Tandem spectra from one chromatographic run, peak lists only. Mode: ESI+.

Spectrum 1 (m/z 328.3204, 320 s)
Strong, over 50%: m/z 328.324
Medium, 10 to 50%: m/z 326.274, 326.362
Weak, up to 10%: m/z 326.393, 326.210, 265.901, 221.199, 284.040, 140.998, 167.173, 109.096, 119.074, 153.123, 311.320, 81.063, 131.972, 152.113, 273.185

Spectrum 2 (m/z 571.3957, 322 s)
Strong, over 50%: m/z 569.403
Medium, 10 to 50%: m/z 185.113, 337.106, 115.070, 156.089, 568.393, 568.366, 81.029, 302.162, 277.349, 313.217, 206.140
Weak, up to 10%: m/z 261.143, 317.158, 481.351, 491.287, 244.158, 231.148

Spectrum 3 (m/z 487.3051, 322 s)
Strong, over 50%: m/z 487.303
Medium, 10 to 50%: m/z 485.346
Weak, up to 10%: m/z 484.388, 485.280, 138.088, 174.075, 468.385, 232.144, 183.031, 439.339, 299.194, 458.096, 466.369, 471.350, 299.249, 337.104, 287.200, 370.291

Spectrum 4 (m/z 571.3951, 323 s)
Strong, over 50%: m/z 569.403
Medium, 10 to 50%: m/z 569.338, 81.024, 337.114, 477.290, 503.984, 568.437, 445.283, 567.874, 273.273, 185.105
Weak, up to 10%: m/z 492.290, 505.088, 553.379, 214.137, 116.074, 406.290, 229.037

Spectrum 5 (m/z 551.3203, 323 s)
Strong, over 50%: m/z 551.321
Weak, up to 10%: m/z 549.375, 549.313, 477.246, 449.257, 451.275, 89.052, 549.263, 95.085, 293.208, 535.460, 274.214, 327.121, 541.394, 290.224, 371.101, 182.180, 395.311

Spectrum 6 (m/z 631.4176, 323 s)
Strong, over 50%: m/z 631.423
Medium, 10 to 50%: m/z 629.442, 335.220, 628.458, 628.397, 337.097, 365.154, 101.092, 237.164, 137.104, 585.435, 383.206, 187.058, 306.223
Weak, up to 10%: m/z 156.102, 428.311, 453.230, 166.087

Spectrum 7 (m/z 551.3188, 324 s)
Strong, over 50%: m/z 551.319
Medium, 10 to 50%: m/z 549.374, 549.301
Weak, up to 10%: m/z 477.246, 495.251, 337.105, 177.110, 548.412, 452.272, 467.951, 417.398, 496.249, 535.710, 548.847, 124.085, 239.151, 340.156, 392.267

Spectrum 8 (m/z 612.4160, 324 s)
Strong, over 50%: m/z 612.413
Medium, 10 to 50%: m/z 609.330
Weak, up to 10%: m/z 609.383, 610.424, 411.349, 277.214, 279.232, 175.130, 429.367, 326.230, 498.280, 609.488, 217.157, 417.234, 610.572, 430.386, 610.330, 329.681

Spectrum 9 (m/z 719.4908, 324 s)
Strong, over 50%: m/z 719.489
Medium, 10 to 50%: m/z 337.110, 717.541, 717.461, 717.979, 716.449, 716.947
Weak, up to 10%: m/z 554.870, 603.347, 618.367, 405.284, 716.496, 669.379, 299.262, 616.420, 267.188, 639.324, 205.025

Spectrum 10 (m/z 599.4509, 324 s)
Strong, over 50%: m/z 599.451
Medium, 10 to 50%: m/z 215.142, 186.121, 597.379, 117.087, 563.372, 291.122, 597.436
Weak, up to 10%: m/z 365.138, 527.239, 108.078, 566.851, 583.657, 233.180, 193.142, 580.624, 285.223, 157.095

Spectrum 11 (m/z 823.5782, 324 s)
Strong, over 50%: m/z 823.572
Medium, 10 to 50%: m/z 819.575, 821.535, 365.134, 819.506, 820.559, 337.103
Weak, up to 10%: m/z 117.091, 819.992, 820.483, 513.339, 334.166, 743.713, 381.021, 509.296, 647.919, 691.371, 139.111

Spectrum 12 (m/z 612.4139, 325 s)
Strong, over 50%: m/z 612.415
Weak, up to 10%: m/z 283.255, 609.461, 509.309, 186.118, 607.855, 609.401, 610.342, 610.910, 573.454, 99.090, 390.255, 577.478, 553.424, 429.329, 116.071, 135.039, 609.357

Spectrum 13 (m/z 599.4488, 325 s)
Strong, over 50%: m/z 599.447
Medium, 10 to 50%: m/z 389.250, 186.124, 117.087, 175.132, 365.133, 597.370, 597.432, 81.026, 233.183, 197.099, 215.147, 273.180, 596.418, 255.171, 447.302, 556.295, 245.145

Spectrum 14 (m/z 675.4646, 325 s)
Strong, over 50%: m/z 365.138, 675.459
Medium, 10 to 50%: m/z 337.108, 673.481, 672.445
Weak, up to 10%: m/z 673.392, 233.081, 338.108, 672.941, 405.368, 439.264, 634.874, 671.457, 366.139, 397.256, 272.176, 490.332, 641.397

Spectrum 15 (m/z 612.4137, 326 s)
Strong, over 50%: m/z 612.413
Medium, 10 to 50%: m/z 609.405
Weak, up to 10%: m/z 610.401, 283.258, 610.480, 244.162, 302.222, 235.129, 537.299, 609.838, 293.214, 330.127, 147.114, 421.334, 609.473, 255.156, 551.404, 608.895

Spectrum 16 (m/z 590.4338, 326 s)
Strong, over 50%: m/z 587.414, 588.419
Medium, 10 to 50%: m/z 108.082, 175.133, 117.087, 204.155, 137.103, 233.175, 115.073, 291.218
Weak, up to 10%: m/z 157.120, 166.126, 87.040, 587.306, 587.565, 588.536, 176.136, 570.413

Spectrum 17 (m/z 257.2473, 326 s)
Strong, over 50%: m/z 257.250
Weak, up to 10%: m/z 173.152, 89.057, 83.077, 97.095, 133.083, 195.173, 95.075, 103.073, 187.170, 135.099, 127.145, 141.088, 146.123, 198.139, 107.079, 109.094, 174.144

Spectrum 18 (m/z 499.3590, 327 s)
Strong, over 50%: m/z 499.361
Medium, 10 to 50%: m/z 497.361
Weak, up to 10%: m/z 497.295, 496.352, 311.152, 441.321, 381.263, 137.096, 123.118, 353.236, 496.311, 315.278, 381.316, 457.328, 341.239, 379.307, 221.111, 313.178

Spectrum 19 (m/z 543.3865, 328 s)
Strong, over 50%: m/z 543.390
Medium, 10 to 50%: m/z 541.399
Weak, up to 10%: m/z 233.078, 541.331, 540.417, 523.400, 507.341, 210.118, 367.277, 540.354, 311.155, 485.356, 413.295, 202.175, 333.159, 289.107, 203.183, 277.212

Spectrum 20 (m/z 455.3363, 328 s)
Strong, over 50%: m/z 455.336
Medium, 10 to 50%: m/z 453.331, 437.346, 438.348
Weak, up to 10%: m/z 452.320, 191.177, 300.227, 439.353, 453.278, 257.006, 93.066, 155.104, 417.330, 254.296, 299.198, 189.159, 215.176, 271.152

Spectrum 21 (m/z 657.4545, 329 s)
Strong, over 50%: m/z 657.454
Weak, up to 10%: m/z 655.448, 654.455, 322.216, 495.350, 199.130, 301.732, 169.037, 232.127, 319.200, 350.190, 379.230, 655.505, 309.280, 574.325, 233.075, 654.788, 325.240

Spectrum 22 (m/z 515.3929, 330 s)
Strong, over 50%: m/z 515.391
Medium, 10 to 50%: m/z 513.353
Weak, up to 10%: m/z 513.314, 495.342, 363.169, 481.360, 477.353, 313.278, 470.361, 476.310, 512.373, 149.096, 273.178, 117.091, 364.161, 211.106, 389.331, 311.202

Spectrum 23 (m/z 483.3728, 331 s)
Strong, over 50%: m/z 483.375, 481.349
Weak, up to 10%: m/z 125.095, 189.111, 239.239, 481.268

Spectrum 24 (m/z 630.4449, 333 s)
Strong, over 50%: m/z 186.121
Medium, 10 to 50%: m/z 117.087, 215.141, 157.103, 244.165, 273.187, 175.128, 447.296, 627.439, 99.078, 233.175, 81.027, 389.240, 505.337, 628.467, 291.218, 628.382
Weak, up to 10%: m/z 302.211

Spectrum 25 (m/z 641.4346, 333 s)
Strong, over 50%: m/z 641.434
Weak, up to 10%: m/z 639.463, 638.552, 483.376, 337.103, 638.365, 612.413, 638.443, 325.195, 372.230, 458.281, 638.508, 215.140, 244.169, 277.100, 312.198, 145.101, 251.192

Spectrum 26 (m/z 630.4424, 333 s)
Strong, over 50%: m/z 186.120, 157.101
Medium, 10 to 50%: m/z 117.087, 175.130, 81.027, 99.076, 215.147, 627.436, 233.173, 447.292, 443.344, 244.164, 291.216, 621.409, 563.374, 235.166, 505.334, 389.249

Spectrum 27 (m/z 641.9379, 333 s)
Strong, over 50%: m/z 641.937
Medium, 10 to 50%: m/z 640.425, 640.398
Weak, up to 10%: m/z 337.104, 639.384, 638.450, 638.492, 639.493, 291.224, 639.970, 309.179, 233.177, 244.160, 636.036, 325.200, 639.614, 434.346, 453.334

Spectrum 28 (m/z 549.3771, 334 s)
Strong, over 50%: m/z 549.376
Medium, 10 to 50%: m/z 547.363, 546.380, 337.118, 547.451, 363.308, 476.297
Weak, up to 10%: m/z 298.355, 296.338, 389.341, 546.604, 332.136, 237.145, 239.252, 337.092, 515.482, 293.214, 447.314

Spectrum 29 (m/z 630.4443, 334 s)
Strong, over 50%: m/z 186.122, 117.088
Medium, 10 to 50%: m/z 185.120, 244.166, 101.090, 630.445, 175.129, 215.146, 627.424, 243.157, 447.293, 503.327, 81.024, 302.210, 99.075, 425.339, 331.227, 273.188

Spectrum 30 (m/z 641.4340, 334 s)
Strong, over 50%: m/z 641.435
Weak, up to 10%: m/z 639.472, 117.086, 639.332, 325.199, 638.426, 639.430, 305.165, 639.374, 638.600, 233.178, 485.327, 638.506, 639.529, 407.377, 423.248, 513.362, 175.130

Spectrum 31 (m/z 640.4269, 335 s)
Strong, over 50%: m/z 640.426
Medium, 10 to 50%: m/z 337.107
Weak, up to 10%: m/z 637.487, 637.387, 325.195, 637.441, 638.397, 638.443, 638.480, 157.100, 483.361, 117.086, 387.242, 328.249, 477.354, 273.191, 115.065, 173.080

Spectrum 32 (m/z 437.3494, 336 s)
Strong, over 50%: m/z 311.275
Medium, 10 to 50%: m/z 312.284, 419.325, 423.360, 435.300, 161.130, 151.143, 353.259, 435.332, 404.812, 245.212
Weak, up to 10%: m/z 422.694, 173.126, 365.277, 176.084, 421.377, 399.337, 125.129

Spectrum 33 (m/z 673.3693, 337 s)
Strong, over 50%: m/z 673.369, 670.456, 670.961, 671.458
Weak, up to 10%: m/z 407.220, 485.364, 169.105, 449.184, 377.211, 634.821, 231.152, 125.078, 182.117, 271.182, 249.186, 423.396, 297.238, 335.865

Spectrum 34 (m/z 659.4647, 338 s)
Strong, over 50%: m/z 657.492
Medium, 10 to 50%: m/z 117.087, 657.443, 175.132, 233.176, 244.167, 186.120, 273.185, 656.521, 101.090, 81.025, 176.136, 206.088, 159.114, 333.236, 447.257
Weak, up to 10%: m/z 306.210, 389.277

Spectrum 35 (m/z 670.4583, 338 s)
Strong, over 50%: m/z 670.454
Medium, 10 to 50%: m/z 668.118, 668.471, 667.522
Weak, up to 10%: m/z 667.456, 667.782, 547.356, 668.513, 668.580, 579.350, 343.206, 563.349, 325.206, 337.102, 511.923, 602.167, 175.125, 397.406

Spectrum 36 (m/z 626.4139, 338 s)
Strong, over 50%: m/z 623.032
Medium, 10 to 50%: m/z 624.031, 626.409
Weak, up to 10%: m/z 622.032, 541.004

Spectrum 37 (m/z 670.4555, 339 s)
Strong, over 50%: m/z 670.454
Weak, up to 10%: m/z 667.501, 667.782, 668.117, 668.508, 505.330, 325.193, 668.401, 659.453, 667.970, 588.313, 667.377, 499.351, 668.600, 186.120, 440.270, 668.175, 652.292

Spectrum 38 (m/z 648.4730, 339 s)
Strong, over 50%: m/z 337.105
Medium, 10 to 50%: m/z 338.110, 175.130
Weak, up to 10%: m/z 117.087, 137.103, 108.083, 233.172, 645.430

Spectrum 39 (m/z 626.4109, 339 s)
Strong, over 50%: m/z 623.029
Medium, 10 to 50%: m/z 624.034, 626.412
Weak, up to 10%: m/z 541.015

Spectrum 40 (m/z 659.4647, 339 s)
Strong, over 50%: m/z 186.121, 117.086, 215.143, 244.166, 157.101, 657.492, 175.132
Medium, 10 to 50%: m/z 273.192, 383.206, 101.094, 563.377, 639.444, 99.077, 621.414, 81.022, 213.112, 233.173, 447.288

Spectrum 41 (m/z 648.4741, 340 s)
Strong, over 50%: m/z 337.106
Medium, 10 to 50%: m/z 175.130, 338.106, 108.081, 117.087
Weak, up to 10%: m/z 137.104, 115.070, 291.214, 195.149, 157.117, 204.155, 645.437, 233.181

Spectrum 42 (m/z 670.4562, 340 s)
Strong, over 50%: m/z 670.455
Weak, up to 10%: m/z 667.504, 667.454, 668.488, 668.470, 667.793, 302.206, 668.117, 244.165, 633.585, 668.552, 365.135, 600.058, 668.948, 305.156, 354.065, 418.781, 667.386

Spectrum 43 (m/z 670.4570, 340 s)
Strong, over 50%: m/z 670.456
Weak, up to 10%: m/z 667.457, 667.787, 668.521, 667.516, 667.974, 668.480, 273.189, 667.358, 186.122, 667.403, 99.077, 175.128, 668.596, 425.346, 668.116, 204.088, 206.134

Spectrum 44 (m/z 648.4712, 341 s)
Strong, over 50%: m/z 337.105
Medium, 10 to 50%: m/z 117.087, 338.111, 175.130, 262.195, 108.082
Weak, up to 10%: m/z 99.077, 233.170, 157.119, 137.101, 87.039, 166.126

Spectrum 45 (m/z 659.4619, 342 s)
Strong, over 50%: m/z 657.488, 244.163
Medium, 10 to 50%: m/z 215.144, 447.290, 186.123, 115.070, 185.114, 157.102, 619.396, 659.467, 233.176, 445.278, 117.096, 214.133, 157.121, 272.180, 387.227, 99.074

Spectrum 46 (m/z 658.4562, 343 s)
Strong, over 50%: m/z 115.073, 185.115, 214.137, 186.127, 655.932, 244.163, 273.185, 655.436
Medium, 10 to 50%: m/z 655.483, 81.027, 656.449, 117.089, 156.094, 215.147, 233.177, 445.272, 387.238, 99.077

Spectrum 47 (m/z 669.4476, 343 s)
Strong, over 50%: m/z 669.449
Medium, 10 to 50%: m/z 667.455, 667.508, 667.793, 666.500, 483.365
Weak, up to 10%: m/z 145.120, 227.133, 217.181, 643.573, 593.899, 667.108, 132.101, 171.008, 149.057, 239.201, 653.474, 249.068

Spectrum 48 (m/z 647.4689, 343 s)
Strong, over 50%: m/z 337.105
Medium, 10 to 50%: m/z 117.087, 175.131, 338.108, 115.072
Weak, up to 10%: m/z 233.171, 137.106, 645.472, 195.139, 99.077, 204.156, 644.474, 176.136

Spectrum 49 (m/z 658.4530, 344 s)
Strong, over 50%: m/z 655.434, 655.935, 656.435
Medium, 10 to 50%: m/z 214.133, 656.932, 99.076, 115.070, 185.113, 186.120
Weak, up to 10%: m/z 563.374, 409.286, 233.175, 301.700, 387.242, 621.401, 231.160, 157.121, 161.130

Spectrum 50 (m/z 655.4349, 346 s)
Strong, over 50%: m/z 338.108, 655.432, 337.106
Medium, 10 to 50%: m/z 339.111, 137.103
Weak, up to 10%: m/z 652.434, 215.161, 652.952, 115.070, 653.445, 176.789, 175.137, 652.059, 374.223, 108.076, 345.744, 489.320, 611.414

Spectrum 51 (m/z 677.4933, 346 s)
Strong, over 50%: m/z 365.137
Medium, 10 to 50%: m/z 337.106, 366.141, 675.464
Weak, up to 10%: m/z 175.131, 338.108, 204.155, 233.175, 137.102, 117.087, 108.082, 195.146, 99.075, 177.107

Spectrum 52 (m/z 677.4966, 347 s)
Strong, over 50%: m/z 365.136
Medium, 10 to 50%: m/z 337.107, 117.087, 166.125, 175.131, 233.174, 675.447, 366.141, 137.104, 262.195
Weak, up to 10%: m/z 204.149, 367.260, 338.113, 108.082, 291.221, 157.117, 87.041, 115.071

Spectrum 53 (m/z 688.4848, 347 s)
Strong, over 50%: m/z 186.122, 117.088, 244.167, 157.100, 215.143
Medium, 10 to 50%: m/z 115.071, 447.293, 233.176, 389.257, 175.131, 686.427, 563.380, 505.334, 448.293, 331.219, 679.458, 273.184, 302.714

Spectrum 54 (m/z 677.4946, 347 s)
Strong, over 50%: m/z 365.136
Medium, 10 to 50%: m/z 337.105, 175.130, 117.088, 204.152, 233.174, 166.127, 108.082, 366.139, 262.194, 137.102, 338.108, 675.444
Weak, up to 10%: m/z 101.093, 99.076, 97.060, 675.490, 483.354

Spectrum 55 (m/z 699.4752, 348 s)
Strong, over 50%: m/z 699.477
Weak, up to 10%: m/z 697.499, 215.142, 696.995, 331.233, 697.412, 697.446, 231.151, 117.091, 545.361, 696.501, 159.134, 273.186, 679.487, 546.228, 389.256, 81.026, 337.100

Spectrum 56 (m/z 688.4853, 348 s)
Strong, over 50%: m/z 186.123, 117.087, 215.144
Medium, 10 to 50%: m/z 244.166, 273.187, 302.207, 686.446, 175.133, 157.102, 389.250, 505.335, 447.290, 233.172, 99.077, 563.374, 302.705, 185.115, 686.953

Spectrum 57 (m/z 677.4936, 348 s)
Strong, over 50%: m/z 365.137
Medium, 10 to 50%: m/z 175.132, 337.105, 233.174, 117.088, 166.126, 204.153, 366.137, 108.081, 137.103, 291.215
Weak, up to 10%: m/z 99.075, 115.074, 338.110, 176.134, 367.271, 157.122, 101.092

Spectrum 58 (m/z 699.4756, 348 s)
Strong, over 50%: m/z 699.476
Weak, up to 10%: m/z 337.102, 697.004, 697.501, 447.303, 355.074, 565.335, 505.337, 186.120, 529.329, 681.477, 244.167, 378.332, 108.083, 679.491, 273.183, 291.244, 503.303

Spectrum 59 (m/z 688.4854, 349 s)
Strong, over 50%: m/z 186.122, 215.143, 157.101
Medium, 10 to 50%: m/z 244.164, 185.117, 563.380, 175.133, 115.071, 117.089, 389.246, 686.461, 447.293, 445.278, 233.171, 273.181, 621.426, 686.963, 331.216

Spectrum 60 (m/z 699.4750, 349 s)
Strong, over 50%: m/z 699.475
Weak, up to 10%: m/z 337.104, 697.498, 697.451, 175.131, 696.985, 447.290, 186.128, 273.183, 696.537, 244.163, 509.380, 306.157, 233.168, 313.197, 695.913, 690.697, 695.493

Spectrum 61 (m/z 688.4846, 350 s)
Strong, over 50%: m/z 215.145, 186.122, 185.116, 117.089, 115.072, 244.165
Medium, 10 to 50%: m/z 387.239, 233.172, 99.073, 389.249, 214.137, 273.187, 684.960, 243.159, 157.100, 505.334, 619.402, 157.119

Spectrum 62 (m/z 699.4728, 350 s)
Strong, over 50%: m/z 699.475
Weak, up to 10%: m/z 337.105, 244.166, 697.512, 447.323, 273.189, 688.476, 621.406, 696.983, 697.392, 355.073, 207.148, 697.466, 157.102, 693.018, 603.408, 697.643, 187.147

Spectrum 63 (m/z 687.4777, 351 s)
Strong, over 50%: m/z 684.454, 684.947
Medium, 10 to 50%: m/z 685.466, 243.158, 272.181, 215.147, 214.138, 115.073, 185.113, 387.243, 685.943
Weak, up to 10%: m/z 156.094, 679.465, 173.118, 331.208, 175.125, 117.088, 503.313

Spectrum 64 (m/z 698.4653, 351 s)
Strong, over 50%: m/z 698.466
Medium, 10 to 50%: m/z 695.532, 273.181, 696.505
Weak, up to 10%: m/z 399.240, 181.082, 671.648, 696.469, 205.086, 365.125, 461.370, 696.387, 253.144, 301.287, 695.408, 331.224, 411.356, 601.677

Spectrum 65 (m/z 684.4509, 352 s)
Strong, over 50%: m/z 684.450
Medium, 10 to 50%: m/z 681.431
Weak, up to 10%: m/z 680.946, 681.962, 117.088, 367.148, 213.100, 185.113, 339.100, 115.067, 497.390, 280.262, 289.207, 440.357, 682.442, 682.491, 401.195, 209.120

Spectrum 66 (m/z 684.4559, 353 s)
Strong, over 50%: m/z 684.452
Medium, 10 to 50%: m/z 680.940, 681.443, 681.526, 338.102, 366.133
Weak, up to 10%: m/z 315.029, 337.106, 371.101, 667.476, 445.119, 681.895, 681.951, 680.427, 682.484, 331.226, 185.116, 233.172

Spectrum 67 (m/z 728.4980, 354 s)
Strong, over 50%: m/z 337.105, 728.496
Medium, 10 to 50%: m/z 338.105, 724.964
Weak, up to 10%: m/z 413.269, 725.473, 725.400, 273.190

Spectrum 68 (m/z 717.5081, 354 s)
Strong, over 50%: m/z 186.122, 244.163
Medium, 10 to 50%: m/z 215.143, 157.099, 117.086, 233.173, 389.253, 331.223, 621.424, 273.185, 445.279, 447.297, 302.209, 175.134, 313.198, 448.300, 715.480, 505.337

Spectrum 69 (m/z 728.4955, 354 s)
Strong, over 50%: m/z 728.497, 337.104
Medium, 10 to 50%: m/z 338.110
Weak, up to 10%: m/z 724.968, 725.465

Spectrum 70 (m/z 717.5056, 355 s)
Strong, over 50%: m/z 117.087, 215.144, 186.122, 244.164, 175.131, 447.296
Medium, 10 to 50%: m/z 302.207, 563.376, 505.330, 273.186, 115.069, 389.248, 331.223, 621.412, 715.525, 157.099, 81.026, 233.165

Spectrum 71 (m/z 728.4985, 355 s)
Strong, over 50%: m/z 728.497
Medium, 10 to 50%: m/z 337.104
Weak, up to 10%: m/z 338.109, 726.510, 157.098, 724.969, 726.016, 447.309, 302.204, 725.960, 244.164, 725.530, 423.371, 724.472, 389.252, 215.145, 186.119, 505.325

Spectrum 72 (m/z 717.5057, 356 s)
Strong, over 50%: m/z 186.122, 215.143, 273.188, 117.087, 244.165, 447.295, 157.100, 175.132
Medium, 10 to 50%: m/z 389.253, 505.334, 233.175, 115.073, 679.460, 159.137, 331.728, 101.093, 157.121, 563.375

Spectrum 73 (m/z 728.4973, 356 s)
Strong, over 50%: m/z 728.498
Weak, up to 10%: m/z 726.016, 724.970, 725.535, 726.529, 244.159, 186.120, 157.098, 215.144, 337.104, 725.478, 233.179, 365.131, 718.515, 137.105, 175.128, 108.081, 302.710

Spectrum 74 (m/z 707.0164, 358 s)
Strong, over 50%: m/z 365.136, 108.081, 175.131, 233.173, 117.088
Medium, 10 to 50%: m/z 262.198, 166.126, 204.151, 291.217, 137.103, 115.070, 195.145, 337.107, 366.140, 367.265, 425.315, 349.252, 159.137

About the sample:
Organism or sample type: Homo sapiens
Acquired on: maXis
Material: skin
Clinical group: healthy
Data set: DrugMetabolism
Accession: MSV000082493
